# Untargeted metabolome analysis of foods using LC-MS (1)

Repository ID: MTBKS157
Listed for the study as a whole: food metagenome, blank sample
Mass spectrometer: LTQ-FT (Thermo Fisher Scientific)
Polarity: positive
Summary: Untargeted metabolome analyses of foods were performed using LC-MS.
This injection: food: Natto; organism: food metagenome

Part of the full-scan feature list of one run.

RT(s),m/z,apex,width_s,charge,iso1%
1898,264.145,2.0e5,9,-,-
1899,804.389,7.6e5,13,1,39
1899,799.432,6.3e5,15,1,36
1899,690.555,4.2e5,20,-,-
1899,789.202,3.2e5,19,-,-
1899,552.442,2.2e5,29,-,-
1899,691.370,2.2e5,12,1,30
1901,690.541,3.4e5,8,-,-
1901,690.526,2.1e5,5,-,-
1901,722.335,1.9e5,9,-,-
1902,480.752,3.6e5,15,2,50
1902,493.305,3.4e5,15,1,26
1902,682.377,3.0e5,33,1,33
1902,552.448,2.6e5,30,-,-
1902,1381.061,2.2e5,21,-,-
1902,232.174,2.1e5,20,-,-
1902,394.610,2.1e5,19,-,-
1902,460.373,2.1e5,13,-,-
1902,603.335,1.9e5,11,-,-
1903,295.165,2.6e5,16,-,-
1905,295.129,5.3e5,12,-,-
1905,496.915,2.5e5,17,-,-
1905,344.181,2.1e5,20,-,-
1906,686.372,4.0e5,12,1,34
1906,346.197,3.4e5,14,-,-
1906,367.677,1.9e5,28,-,-
1907,513.282,4.4e5,14,1,43
1907,385.710,4.0e5,29,-,-
1907,640.367,2.2e5,14,-,-
1907,735.350,1.9e5,21,1,37
1909,872.401,7.4e5,10,1,40
1909,532.298,4.9e5,13,1,23
1909,461.334,3.5e5,20,-,-
1909,514.244,2.5e5,10,-,-
1909,424.970,2.0e5,20,-,-
1910,257.145,4.2e5,9,-,-
1910,633.419,2.7e5,10,1,34
1910,486.256,2.3e5,21,-,-
1910,394.619,2.0e5,6,-,-
1910,424.977,2.0e5,4,-,-
1910,694.361,2.0e5,42,-,-
1911,295.129,7.6e5,7,1,18
1911,734.348,5.4e5,32,-,-
1911,223.107,5.2e5,16,1,14
1911,346.234,4.6e5,14,1,17
1911,344.182,3.2e5,21,-,-
1911,656.362,2.6e5,33,1,46
1912,733.364,7.7e5,9,1,35
1912,286.176,4.9e5,18,-,-
1912,705.358,3.7e5,11,1,37
1912,300.192,3.4e5,9,-,-
1912,332.218,2.7e5,13,-,-
1912,780.883,2.3e5,13,-,-
1912,563.330,1.9e5,16,-,-
1914,492.283,3.8e5,5,-,-
1914,833.415,2.7e5,21,1,29
1914,512.308,2.5e5,13,1,37
1914,533.257,2.1e5,13,-,-
1915,690.525,4.5e5,17,-,-
1915,568.309,4.1e5,12,1,20
1915,552.423,2.7e5,11,-,-
1915,433.193,2.4e5,21,-,-
1916,390.187,7.2e5,12,1,15
1916,662.336,4.7e5,10,1,22
1916,424.957,2.3e5,54,-,-
1916,1381.011,2.3e5,16,-,-
1916,394.598,2.0e5,20,-,-
1918,332.182,6.5e5,12,1,15
1918,480.753,5.9e5,17,2,44
1918,982.559,4.8e5,9,1,47
1918,586.283,3.7e5,12,1,27
1918,805.394,2.6e5,20,-,-
1918,458.297,2.1e5,10,-,-
1918,417.211,1.9e5,12,-,-
1919,300.192,2.5e5,8,-,-
1919,682.377,1.9e5,13,-,-
1920,735.404,2.5e5,9,1,47
1922,286.176,6.1e5,17,1,18
1922,552.432,2.7e5,20,-,-
1922,394.593,2.0e5,17,-,-
1922,433.193,2.0e5,7,-,-
1922,368.205,1.9e5,11,-,-
1923,480.752,4.8e5,11,1,19
1923,613.789,4.1e5,16,-,-
1923,789.145,3.1e5,5,-,-
1923,569.275,2.3e5,7,-,-
1924,472.240,5.1e5,12,1,32
1924,496.253,4.9e5,13,3,84
1924,690.535,4.3e5,18,-,-
1924,743.876,4.2e5,11,2,63
1924,613.811,4.1e5,20,-,-
1924,639.297,2.4e5,17,-,-
1924,457.266,2.2e5,16,-,-
1924,343.527,2.0e5,9,3,43
1924,424.948,2.0e5,18,-,-
1926,492.267,5.9e5,12,-,-
1926,789.179,2.6e5,9,-,-
1926,366.886,2.1e5,11,-,-
1927,513.303,7.5e5,13,1,22
1927,316.174,3.9e5,5,2,51
1928,928.475,7.8e5,16,1,49
1928,205.097,5.6e5,36,1,15
1928,350.205,3.4e5,11,2,54
1928,699.404,3.3e5,11,1,36
1928,815.416,2.9e5,22,1,50
1928,266.131,2.8e5,8,2,47
1928,300.192,2.6e5,5,-,-
1928,789.195,2.5e5,9,-,-
1928,628.403,2.4e5,9,-,-
1928,679.279,2.4e5,7,-,-
1928,851.354,2.1e5,36,-,-
1930,531.256,6.3e5,12,1,32
1930,431.250,3.2e5,14,-,-
1930,205.096,2.8e5,33,-,-
1930,566.246,2.6e5,14,-,-
1930,261.649,1.9e5,5,-,-
1931,316.187,3.4e5,7,-,-
1931,458.297,2.4e5,13,-,-
1932,835.468,6.3e5,9,1,38
1932,419.718,3.5e5,8,2,37
1932,706.342,2.4e5,24,-,-
1934,690.586,5.0e5,6,-,-
1934,838.431,3.8e5,25,1,52
1934,1128.541,3.0e5,13,-,-
1934,552.474,2.9e5,13,-,-
1934,798.516,2.8e5,6,-,-
1934,373.281,2.6e5,6,-,-
1934,424.982,2.5e5,8,-,-
1935,750.379,5.7e5,9,1,43
1935,564.270,4.3e5,19,2,53
1935,629.424,3.9e5,15,1,27
1935,427.706,1.9e5,13,-,-
1936,267.134,6.9e5,8,-,-
1936,690.565,4.4e5,12,-,-
1936,613.837,4.3e5,12,-,-
1936,789.209,3.1e5,15,-,-
1936,375.693,2.8e5,9,-,-
1936,417.234,2.4e5,21,-,-
1936,920.724,2.1e5,32,-,-
1936,394.611,2.1e5,19,-,-
1937,1127.536,6.1e5,16,-,-
1937,431.214,4.5e5,28,-,-
1937,558.313,3.2e5,11,1,31
1937,854.405,3.0e5,11,1,39
1937,424.972,2.2e5,8,-,-
1937,1381.068,2.2e5,14,-,-
1939,429.271,6.2e5,15,1,20
1939,564.288,5.6e5,8,2,37
1939,547.309,3.4e5,9,-,-
1940,698.445,3.7e5,16,1,38
1940,575.304,3.6e5,27,1,25
1940,614.778,2.2e5,25,2,72
1940,424.966,2.2e5,17,-,-
1941,423.187,4.7e5,21,-,-
1941,552.449,2.8e5,13,-,-
1941,237.122,2.7e5,15,-,-
1941,656.789,2.4e5,8,-,-
1941,635.376,2.3e5,11,1,30
1941,449.240,2.3e5,9,-,-
1941,1073.512,1.9e5,19,1,73
1943,543.314,7.8e5,41,1,28
1943,1239.534,3.4e5,15,1,76
1943,531.314,3.3e5,12,-,-
1943,502.221,2.0e5,21,-,-
1943,876.469,1.9e5,8,-,-
1944,999.500,6.2e5,23,1,46
1944,496.915,3.3e5,7,-,-
1944,431.214,2.8e5,9,-,-
1944,744.368,2.5e5,12,2,59
1946,672.320,6.4e5,11,1,23
1946,419.719,3.3e5,20,-,-
1946,599.377,2.8e5,15,-,-
1946,789.183,2.4e5,7,-,-
1946,658.355,2.1e5,19,-,-
1947,619.272,4.2e5,9,-,-
1947,613.798,3.2e5,7,-,-
1947,777.346,2.9e5,13,-,-
1947,394.594,2.2e5,8,-,-
1947,552.421,2.1e5,16,-,-
1947,280.129,1.9e5,8,-,-
1950,631.284,3.0e5,11,1,48
1950,621.272,2.0e5,10,-,-
1951,231.169,4.7e5,8,-,-
1951,314.207,4.6e5,17,-,-
1951,378.202,4.4e5,28,1,28
1951,442.266,4.0e5,11,1,20
1951,373.208,2.6e5,15,-,-
1951,519.248,2.6e5,5,-,-
1951,572.656,2.4e5,10,3,53
1951,743.357,2.2e5,34,-,-
1951,419.719,2.0e5,5,-,-
1952,613.821,4.6e5,17,-,-
1952,368.685,4.3e5,19,2,32
1952,789.195,3.5e5,19,-,-
1952,552.441,3.1e5,19,-,-
1952,669.394,2.6e5,28,-,-
1952,1381.046,2.6e5,17,-,-
1952,394.604,2.6e5,8,-,-
1952,424.957,2.4e5,11,-,-
1952,656.409,1.9e5,8,-,-
1954,690.546,4.9e5,27,-,-
1954,737.367,4.1e5,25,1,23
1954,539.319,3.1e5,29,-,-
1954,303.191,2.7e5,9,-,-
1954,680.289,2.3e5,30,-,-
1954,460.370,2.1e5,21,-,-
1954,490.251,2.1e5,13,-,-
1955,690.532,3.6e5,11,-,-
1955,328.721,3.0e5,12,2,54
1955,1053.450,2.5e5,28,1,49
1955,286.176,2.2e5,20,-,-
1956,656.434,6.4e5,11,-,-
1956,798.352,2.4e5,15,1,49
1956,417.271,2.1e5,21,-,-
1956,644.373,2.1e5,12,1,43
1956,572.321,2.0e5,17,1,36
1957,232.172,3.1e5,9,-,-
1957,544.370,2.0e5,18,-,-
1959,486.292,5.8e5,15,1,25
1959,613.806,4.3e5,17,-,-
1959,1163.507,2.2e5,18,1,64
1960,734.347,4.3e5,11,1,44
1960,461.325,2.0e5,15,-,-
1961,460.284,3.0e5,12,-,-
1963,232.174,7.0e5,12,-,-
1963,960.498,6.4e5,12,1,53
1963,613.842,3.4e5,5,-,-
1963,314.207,3.1e5,7,-,-
1963,689.444,2.5e5,21,-,-
1963,476.279,2.0e5,7,-,-
1964,613.851,2.5e5,5,-,-
1964,690.582,2.4e5,15,-,-
1964,673.315,2.2e5,12,-,-
1965,416.250,3.9e5,12,-,-
1965,493.305,2.2e5,13,-,-
1965,584.340,2.2e5,12,1,47
1967,286.176,6.3e5,8,-,-
1967,854.405,4.9e5,11,1,38
1967,205.096,3.6e5,5,-,-
1967,1078.510,3.5e5,20,1,50
1967,401.287,3.1e5,12,-,-
1967,531.779,2.9e5,12,2,50
1967,705.439,2.9e5,13,1,47
1967,486.256,2.4e5,13,-,-
1967,444.281,2.1e5,13,-,-
1967,1047.474,1.9e5,9,1,43
1968,344.181,3.9e5,16,-,-
1968,682.377,3.3e5,26,1,33
1968,524.239,3.2e5,7,2,44
1968,435.260,3.1e5,20,-,-
1968,552.447,2.8e5,12,-,-
1968,539.758,2.8e5,19,2,39
1968,394.607,2.3e5,17,-,-
1968,689.445,2.2e5,11,-,-
1968,424.961,2.1e5,20,-,-
1971,263.142,4.1e5,16,-,-
1971,474.256,3.3e5,30,1,34
1971,575.303,3.0e5,12,-,-
1971,295.165,2.7e5,12,-,-
1971,552.456,2.4e5,20,-,-
1971,424.968,2.1e5,17,-,-
1971,743.874,1.9e5,10,-,-
1972,330.202,3.9e5,19,1,19
1972,457.265,2.5e5,15,-,-
1972,760.445,2.1e5,12,-,-
1972,959.452,1.9e5,31,-,-
1973,690.533,3.8e5,12,-,-
1973,750.361,3.1e5,8,1,37
1973,663.371,2.0e5,9,1,41
1973,642.345,1.9e5,13,-,-
1976,804.389,4.2e5,11,1,52
1977,490.266,3.9e5,19,-,-
1977,749.368,3.3e5,13,-,-
1977,263.142,2.8e5,11,-,-
1979,613.827,4.0e5,24,-,-
1979,789.198,3.1e5,9,-,-
1979,552.445,2.6e5,7,-,-
1979,424.961,2.3e5,7,-,-
1980,656.361,4.8e5,15,-,-
1980,295.165,3.8e5,9,1,19
1980,665.314,1.9e5,11,-,-
1980,504.282,1.9e5,20,1,35
1981,158.117,2.3e5,31,-,-
1983,1128.517,3.5e5,41,1,54
1983,756.371,2.5e5,10,1,47
1983,800.394,2.5e5,10,1,43
1983,644.061,2.0e5,6,-,-
1983,1077.525,1.9e5,11,-,-
1984,431.213,4.6e5,18,1,24
1984,513.761,3.4e5,23,2,54
1984,158.118,2.1e5,35,-,-
1986,854.405,3.3e5,12,1,51
1986,546.313,3.2e5,10,1,34
1986,429.743,2.9e5,6,-,-
1986,424.970,2.1e5,19,-,-
1987,655.788,7.9e5,11,2,66
1987,1239.534,4.7e5,11,1,60
1987,623.340,3.0e5,10,1,35
1987,253.670,2.2e5,8,2,43
1987,429.493,2.1e5,12,2,26
1988,833.416,7.8e5,12,1,33
1988,572.322,4.0e5,12,3,113
1988,564.270,3.4e5,11,2,66
1988,712.398,2.5e5,11,2,71
1988,730.375,2.3e5,15,-,-
1988,644.313,2.2e5,10,-,-
1988,429.271,2.1e5,30,-,-
1990,1127.535,6.4e5,14,1,41
1990,253.670,3.2e5,7,2,30
1990,674.314,2.4e5,10,1,46
1990,366.202,1.9e5,28,-,-
1991,346.233,5.5e5,15,1,18
1992,367.677,5.7e5,9,2,35
1992,690.553,4.1e5,15,-,-
1992,417.211,3.5e5,12,-,-
1992,815.416,3.3e5,11,1,42
1992,789.199,3.1e5,9,-,-
1992,1073.514,2.5e5,22,1,58
1994,999.501,5.7e5,17,1,48
1994,614.778,2.0e5,12,2,57
1995,575.304,4.4e5,11,-,-
1995,545.257,3.8e5,27,1,27
1995,424.721,2.2e5,9,2,38
1996,847.432,6.3e5,40,1,44
1996,657.357,5.4e5,9,1,24
1996,787.384,5.2e5,16,1,31
1996,547.263,4.3e5,11,1,23
1996,614.341,2.3e5,8,-,-
1998,706.342,4.3e5,11,1,38
1998,597.312,3.1e5,12,2,95
1998,456.282,3.0e5,27,-,-
1998,525.759,2.2e5,11,2,51
1999,690.540,3.8e5,8,-,-
1999,613.815,3.5e5,11,-,-
1999,446.192,3.0e5,7,1,28
2000,424.219,7.0e5,24,2,35
2000,365.182,2.2e5,14,-,-
2002,442.266,6.0e5,12,1,19
2002,743.358,3.8e5,10,1,41
2002,358.208,3.4e5,9,-,-
2003,958.449,4.9e5,44,1,45
2003,403.255,4.4e5,13,1,24
2003,496.253,2.9e5,10,3,65
2003,394.612,2.6e5,16,-,-
2003,715.410,2.5e5,9,-,-
2003,479.717,2.1e5,16,2,53
2003,487.251,2.1e5,12,-,-
2004,838.432,5.6e5,9,1,42
2004,419.719,4.5e5,8,2,43
2004,657.336,3.0e5,10,-,-
2004,469.726,2.2e5,9,-,-
2006,415.255,4.8e5,20,1,28
2006,673.316,4.7e5,13,1,30
2006,737.384,3.9e5,9,1,26
2006,369.195,3.5e5,8,2,26
2006,846.449,3.0e5,9,-,-
2006,447.245,2.4e5,20,-,-
2006,387.224,2.3e5,13,-,-
2006,612.827,1.9e5,21,-,-
2007,373.208,6.8e5,16,1,20
2007,294.191,3.5e5,9,2,62
2008,749.368,5.4e5,11,1,34
2008,712.399,3.7e5,9,2,56
2008,394.614,2.4e5,37,-,-
2008,533.254,2.3e5,15,2,60
2008,464.432,2.1e5,12,-,-
2008,845.400,2.1e5,16,-,-
2008,675.331,2.0e5,19,1,24
2008,373.281,2.0e5,9,-,-
2009,294.192,5.5e5,7,2,40
2009,587.377,5.2e5,11,1,28
2009,475.269,4.1e5,8,3,49
2009,772.715,3.4e5,12,3,114
2009,617.326,2.1e5,9,-,-
2009,570.325,2.0e5,12,-,-
2011,443.250,4.0e5,19,-,-
2011,613.860,3.9e5,7,-,-
2011,851.354,3.2e5,11,1,33
2011,789.241,3.0e5,9,-,-
2011,424.172,2.8e5,23,-,-
2011,464.232,2.8e5,8,-,-
2011,591.759,2.0e5,12,2,66
2011,444.245,2.0e5,15,-,-
2012,580.038,4.9e5,16,-,-
2012,579.787,4.8e5,11,2,69
2012,550.299,4.5e5,12,1,30
2012,275.653,3.8e5,7,2,29
2012,552.453,3.3e5,24,-,-
2012,557.329,2.9e5,11,1,37
2012,646.341,2.6e5,11,-,-
2012,490.510,2.4e5,9,-,-
2013,690.562,4.7e5,34,-,-
2013,789.212,3.4e5,34,-,-
2013,1381.077,2.6e5,30,-,-
2013,431.286,2.2e5,11,-,-
2013,460.585,2.2e5,8,-,-
2013,554.786,2.0e5,11,2,98
2013,424.959,2.0e5,15,-,-
2013,689.873,1.9e5,24,-,-
2013,502.231,1.9e5,42,-,-
